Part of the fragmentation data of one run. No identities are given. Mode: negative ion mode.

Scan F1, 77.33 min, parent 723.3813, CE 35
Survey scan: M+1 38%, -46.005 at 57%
[677.284, 100]
[397.224, 5]

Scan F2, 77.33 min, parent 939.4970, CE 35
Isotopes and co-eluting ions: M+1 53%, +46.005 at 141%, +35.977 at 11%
[922.455, 61]
[921.491, 100]
[878.602, 16]
[877.504, 36]
[794.535, 13]
[793.427, 18]
[732.393, 16]
[731.424, 29]
[644.543, 51]
[643.443, 80]
[553.487, 27]
[486.445, 18]
[485.414, 38]
[465.532, 18]

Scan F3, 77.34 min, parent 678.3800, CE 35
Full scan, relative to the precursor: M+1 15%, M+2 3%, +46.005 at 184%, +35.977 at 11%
[416.283, 4]
[415.193, 36]
[398.279, 12]
[397.176, 100]
[305.168, 5]
[287.095, 4]
[279.255, 3]
[253.193, 3]
[235.126, 5]

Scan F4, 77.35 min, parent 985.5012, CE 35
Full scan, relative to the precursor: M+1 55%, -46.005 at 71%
[969.384, 38]
[968.767, 43]
[957.714, 29]
[943.877, 75]
[942.930, 100]
[927.604, 70]
[904.694, 22]
[816.482, 25]
[808.492, 21]
[795.494, 25]
[770.913, 25]
[754.926, 23]
[628.422, 32]
[346.368, 25]

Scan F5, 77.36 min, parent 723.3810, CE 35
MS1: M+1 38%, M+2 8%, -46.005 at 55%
[677.266, 100]
[397.222, 4]

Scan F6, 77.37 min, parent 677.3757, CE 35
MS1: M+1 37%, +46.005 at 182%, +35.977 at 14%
[416.269, 2]
[415.196, 35]
[398.210, 5]
[397.184, 100]
[305.167, 5]
[287.163, 4]
[279.344, 5]
[253.191, 2]
[235.123, 7]

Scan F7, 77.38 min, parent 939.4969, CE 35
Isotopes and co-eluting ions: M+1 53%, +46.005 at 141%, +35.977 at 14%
[922.532, 50]
[921.461, 100]
[878.503, 15]
[877.474, 28]
[793.451, 11]
[732.487, 8]
[731.406, 20]
[644.552, 33]
[643.459, 68]
[599.527, 9]
[553.557, 30]
[486.460, 9]
[485.428, 25]
[465.529, 16]

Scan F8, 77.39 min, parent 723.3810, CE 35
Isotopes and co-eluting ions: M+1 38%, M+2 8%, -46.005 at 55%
[707.507, 8]
[706.653, 5]
[695.584, 5]
[681.577, 28]
[680.518, 3]
[679.356, 62]
[678.244, 100]
[676.974, 7]
[553.518, 6]
[399.442, 4]
[397.272, 3]
[391.430, 6]
[255.213, 8]
[240.860, 4]

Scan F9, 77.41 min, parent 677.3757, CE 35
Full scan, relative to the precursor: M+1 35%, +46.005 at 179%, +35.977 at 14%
[415.214, 34]
[398.223, 4]
[397.170, 100]
[305.100, 6]
[287.108, 3]
[279.302, 4]
[253.135, 2]
[235.154, 5]

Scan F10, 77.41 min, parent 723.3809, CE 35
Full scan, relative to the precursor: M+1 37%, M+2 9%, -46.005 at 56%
[707.553, 7]
[706.621, 8]
[695.680, 6]
[694.583, 4]
[681.460, 25]
[679.336, 100]
[678.154, 41]
[553.403, 16]
[398.994, 4]
[398.320, 4]
[397.336, 3]
[391.276, 8]
[315.187, 3]
[255.299, 11]

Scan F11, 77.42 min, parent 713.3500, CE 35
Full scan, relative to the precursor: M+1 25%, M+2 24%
[695.524, 3]
[690.974, 3]
[682.908, 3]
[677.260, 33]
[675.567, 5]
[669.699, 13]
[668.961, 11]
[639.865, 3]
[415.258, 42]
[397.225, 100]
[305.066, 3]
[287.223, 4]
[235.137, 5]

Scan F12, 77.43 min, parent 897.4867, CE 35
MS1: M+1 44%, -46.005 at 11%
[879.564, 100]
[878.166, 26]
[867.604, 29]
[866.180, 26]
[853.678, 26]
[852.827, 39]
[851.349, 75]
[850.547, 12]
[817.071, 17]
[809.467, 16]
[731.757, 16]
[661.073, 18]
[548.571, 12]
[436.399, 14]

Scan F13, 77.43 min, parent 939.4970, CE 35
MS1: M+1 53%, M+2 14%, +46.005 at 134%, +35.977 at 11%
[923.459, 74]
[922.503, 100]
[896.833, 21]
[894.516, 14]
[879.544, 24]
[878.504, 48]
[733.528, 18]
[732.536, 21]
[645.376, 18]
[644.416, 70]
[643.416, 21]
[554.575, 20]
[525.328, 14]
[485.498, 15]

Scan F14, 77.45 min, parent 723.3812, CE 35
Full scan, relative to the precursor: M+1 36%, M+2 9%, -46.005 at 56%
[707.728, 8]
[706.667, 4]
[695.565, 8]
[694.627, 5]
[681.519, 25]
[679.252, 100]
[677.425, 11]
[665.477, 5]
[571.199, 4]
[553.374, 12]
[544.348, 5]
[398.404, 5]
[391.045, 10]
[241.076, 4]

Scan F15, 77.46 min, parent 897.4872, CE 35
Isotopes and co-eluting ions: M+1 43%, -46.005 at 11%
[879.651, 28]
[878.960, 13]
[875.353, 16]
[855.519, 22]
[853.745, 13]
[853.135, 33]
[851.299, 100]
[809.465, 25]
[781.402, 8]
[754.936, 10]
[728.685, 8]
[603.802, 8]
[549.559, 8]
[544.521, 10]

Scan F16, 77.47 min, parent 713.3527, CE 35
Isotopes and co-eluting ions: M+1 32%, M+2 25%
[695.614, 4]
[694.439, 5]
[682.458, 4]
[677.333, 38]
[676.700, 6]
[669.462, 8]
[638.489, 3]
[467.277, 2]
[431.368, 3]
[415.274, 39]
[397.262, 100]
[305.042, 2]
[287.104, 6]
[235.054, 3]

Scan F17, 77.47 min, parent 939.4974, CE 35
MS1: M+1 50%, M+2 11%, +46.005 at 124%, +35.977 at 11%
[923.605, 100]
[922.631, 87]
[897.498, 13]
[896.715, 17]
[879.465, 33]
[878.372, 27]
[733.471, 28]
[645.609, 15]
[644.508, 42]
[615.438, 29]
[553.464, 16]
[525.471, 21]
[486.371, 24]
[457.483, 13]

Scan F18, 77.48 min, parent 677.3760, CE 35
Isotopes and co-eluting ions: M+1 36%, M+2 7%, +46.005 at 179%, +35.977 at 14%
[661.305, 10]
[635.575, 5]
[417.288, 24]
[416.229, 28]
[415.106, 19]
[399.275, 100]
[398.201, 71]
[397.162, 68]
[372.461, 4]
[280.034, 8]
[279.322, 6]
[276.885, 4]
[252.969, 4]
[235.192, 9]

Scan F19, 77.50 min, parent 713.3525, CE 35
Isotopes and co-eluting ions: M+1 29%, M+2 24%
[698.406, 3]
[695.479, 6]
[694.547, 4]
[682.714, 3]
[677.165, 36]
[675.418, 3]
[669.542, 10]
[668.604, 7]
[603.390, 3]
[415.283, 33]
[397.205, 100]
[305.093, 5]
[287.207, 3]
[235.100, 3]

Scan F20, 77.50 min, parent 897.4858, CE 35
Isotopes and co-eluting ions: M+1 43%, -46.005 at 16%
[879.294, 100]
[875.703, 27]
[875.013, 28]
[866.376, 26]
[853.682, 33]
[852.510, 28]
[851.185, 28]
[835.642, 35]
[809.494, 42]
[799.819, 27]
[788.690, 25]
[582.556, 26]
[553.841, 24]
[469.205, 25]

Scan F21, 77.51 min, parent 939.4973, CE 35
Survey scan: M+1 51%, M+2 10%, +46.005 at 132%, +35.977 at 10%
[923.543, 100]
[922.529, 95]
[897.418, 23]
[896.520, 23]
[879.540, 17]
[878.760, 33]
[750.518, 16]
[733.373, 30]
[645.546, 24]
[644.528, 49]
[615.451, 29]
[525.591, 20]
[486.456, 17]
[457.528, 14]

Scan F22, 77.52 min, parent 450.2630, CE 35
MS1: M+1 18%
[253.234, 100]
[196.091, 2]

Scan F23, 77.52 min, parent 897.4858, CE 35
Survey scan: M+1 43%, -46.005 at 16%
[880.745, 36]
[880.041, 100]
[876.154, 64]
[868.298, 20]
[862.765, 24]
[854.702, 31]
[853.829, 20]
[848.392, 30]
[838.420, 18]
[812.368, 36]
[736.727, 16]
[701.093, 18]
[634.588, 14]
[500.535, 14]

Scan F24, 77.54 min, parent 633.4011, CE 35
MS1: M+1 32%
[615.280, 100]
[602.027, 10]
[598.119, 15]
[591.676, 11]
[589.600, 20]
[573.526, 30]
[499.662, 13]
[497.306, 23]
[479.492, 11]
[457.448, 23]
[445.463, 11]
[437.474, 42]
[425.943, 15]
[425.279, 29]

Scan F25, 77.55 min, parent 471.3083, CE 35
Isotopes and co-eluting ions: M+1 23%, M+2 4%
[453.301, 100]
[441.521, 56]
[435.484, 13]
[434.816, 8]
[427.434, 8]
[340.367, 12]
[310.045, 2]
[283.142, 63]
[241.099, 24]
[229.267, 6]
[223.169, 17]
[170.012, 2]

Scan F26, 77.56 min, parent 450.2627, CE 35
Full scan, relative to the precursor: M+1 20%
[253.203, 100]

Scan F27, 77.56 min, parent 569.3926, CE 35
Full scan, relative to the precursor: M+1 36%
[551.512, 68]
[538.857, 3]
[525.357, 2]
[524.636, 2]
[452.425, 100]
[438.418, 5]

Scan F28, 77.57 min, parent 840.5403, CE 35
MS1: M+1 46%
[822.524, 4]
[809.724, 3]
[796.718, 10]
[780.557, 100]
[627.462, 2]

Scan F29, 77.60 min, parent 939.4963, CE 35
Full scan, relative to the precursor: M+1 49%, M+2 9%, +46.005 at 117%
[921.521, 100]
[895.363, 13]
[894.386, 8]
[877.484, 24]
[853.698, 9]
[793.654, 15]
[749.630, 9]
[731.291, 26]
[643.406, 57]
[625.544, 30]
[581.386, 11]
[553.551, 22]
[485.556, 36]
[465.499, 15]

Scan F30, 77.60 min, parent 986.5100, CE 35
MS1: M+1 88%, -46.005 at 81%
[968.592, 8]
[967.797, 17]
[963.962, 7]
[956.377, 14]
[943.582, 10]
[942.635, 100]
[941.663, 73]
[923.830, 6]
[841.931, 11]
[738.778, 10]
[655.724, 8]
[645.545, 27]
[612.496, 6]
[575.359, 9]

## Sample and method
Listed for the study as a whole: food metagenome, blank sample
Acquired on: LTQ-FT (Thermo Fisher Scientific)
Run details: organism: food metagenome; food: Natto
Project: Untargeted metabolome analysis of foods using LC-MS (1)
